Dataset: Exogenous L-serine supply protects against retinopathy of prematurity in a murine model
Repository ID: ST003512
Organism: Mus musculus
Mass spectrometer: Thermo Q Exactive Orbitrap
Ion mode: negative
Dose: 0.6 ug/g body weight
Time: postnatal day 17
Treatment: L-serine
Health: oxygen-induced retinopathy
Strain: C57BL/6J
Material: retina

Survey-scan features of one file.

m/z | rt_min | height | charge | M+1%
123.030 | 3.92 | 4.3e4 | - | -
114.018 | 3.92 | 4.2e4 | - | -
67.029 | 3.92 | 3.8e4 | - | -
126.029 | 3.92 | 3.8e4 | - | -
94.003 | 3.92 | 3.8e4 | - | -
180.040 | 3.92 | 3.7e4 | - | -
97.003 | 3.92 | 3.7e4 | - | -
153.029 | 3.92 | 3.5e4 | - | -
84.008 | 3.92 | 3.5e4 | - | -
176.045 | 3.92 | 3.4e4 | - | -
205.072 | 3.92 | 3.4e4 | - | -
167.056 | 3.92 | 3.1e4 | - | -
154.061 | 3.92 | 3.0e4 | - | -
149.034 | 3.92 | 2.9e4 | - | -
135.018 | 3.92 | 2.8e4 | - | -
162.029 | 3.92 | 2.6e4 | - | -
155.045 | 3.92 | 2.5e4 | - | -
218.067 | 3.92 | 2.5e4 | - | -
182.056 | 3.92 | 2.5e4 | - | -
168.076 | 3.92 | 2.1e4 | - | -
173.065 | 3.92 | 2.0e4 | - | -
246.098 | 3.92 | 1.8e4 | - | -
230.067 | 3.92 | 1.8e4 | - | -
85.039 | 3.92 | 1.8e4 | - | -
128.034 | 3.92 | 1.7e4 | - | -
96.019 | 3.92 | 1.7e4 | - | -
192.076 | 3.92 | 1.7e4 | - | -
189.040 | 3.92 | 1.6e4 | - | -
123.038 | 3.92 | 1.6e4 | - | -
93.018 | 3.92 | 1.6e4 | - | -
99.055 | 3.92 | 1.6e4 | - | -
203.067 | 3.92 | 1.4e4 | - | -
151.061 | 3.94 | 6.2e4 | - | -
93.008 | 3.94 | 6.0e4 | - | -
135.030 | 3.94 | 5.4e4 | - | -
131.070 | 3.94 | 4.8e4 | - | -
98.035 | 3.94 | 4.5e4 | - | -
172.050 | 3.94 | 2.5e4 | - | -
181.072 | 3.94 | 2.3e4 | - | -
115.050 | 3.94 | 2.0e4 | - | -
206.067 | 3.94 | 1.8e4 | - | -
190.080 | 3.94 | 1.8e4 | - | -
234.098 | 3.94 | 1.8e4 | - | -
96.984 | 3.94 | 1.7e4 | - | -
124.058 | 3.94 | 1.6e4 | - | -
311.294 | 3.94 | 1.6e4 | - | -
78.386 | 3.94 | 1.6e4 | - | -
254.115 | 3.94 | 1.6e4 | - | -
175.097 | 3.94 | 1.5e4 | - | -
111.038 | 3.94 | 1.5e4 | - | -
256.094 | 3.94 | 1.4e4 | - | -
163.069 | 3.94 | 1.4e4 | - | -
233.983 | 3.94 | 1.4e4 | - | -
241.119 | 3.94 | 1.1e4 | - | -
199.080 | 3.96 | 1.8e4 | - | -
208.061 | 3.96 | 1.4e4 | - | -
134.046 | 3.98 | 1.0e5 | - | -
268.094 | 3.98 | 1.5e4 | - | -
148.905 | 4.01 | 2.2e4 | - | -
281.142 | 4.01 | 2.0e4 | - | -
265.120 | 4.01 | 1.6e4 | - | -
157.086 | 4.01 | 1.5e4 | - | -
297.137 | 4.01 | 1.4e4 | - | -
236.077 | 4.01 | 1.4e4 | - | -
180.033 | 4.03 | 3.0e4 | - | -
146.907 | 4.05 | 5.5e4 | - | -
74.990 | 4.05 | 3.2e4 | - | -
92.020 | 4.05 | 1.5e4 | - | -
296.125 | 4.05 | 1.5e4 | - | -
93.000 | 4.05 | 1.5e4 | - | -
267.232 | 4.05 | 1.5e4 | - | -
128.016 | 4.05 | 1.3e4 | - | -
248.957 | 4.05 | 1.3e4 | - | -
107.055 | 4.07 | 2.8e4 | - | -
83.010 | 4.07 | 1.4e4 | - | -
160.024 | 4.09 | 5.5e4 | - | -
132.019 | 4.09 | 2.3e4 | - | -
221.907 | 4.09 | 1.2e4 | - | -
294.110 | 4.09 | 1.2e4 | - | -
126.066 | 4.09 | 1.2e4 | - | -
134.046 | 4.11 | 1.0e5 | - | -
160.086 | 4.11 | 1.5e4 | - | -
299.148 | 4.11 | 1.2e4 | - | -
220.064 | 4.14 | 2.6e4 | - | -
134.863 | 4.14 | 1.8e4 | - | -
83.037 | 4.14 | 1.4e4 | - | -
221.799 | 4.14 | 1.4e4 | - | -
134.865 | 4.14 | 1.3e4 | - | -
94.996 | 4.16 | 2.3e4 | - | -
110.071 | 4.18 | 1.4e4 | - | -
217.108 | 4.20 | 1.4e4 | - | -
257.238 | 4.20 | 1.4e4 | - | -
185.057 | 4.22 | 1.9e4 | - | -
214.091 | 4.22 | 1.8e4 | - | -
245.114 | 4.22 | 1.3e4 | - | -
226.091 | 4.22 | 1.2e4 | - | -
73.028 | 4.25 | 1.7e4 | - | -
216.985 | 4.27 | 3.5e4 | - | -
150.996 | 4.27 | 1.6e4 | - | -
164.037 | 4.29 | 2.5e4 | - | -
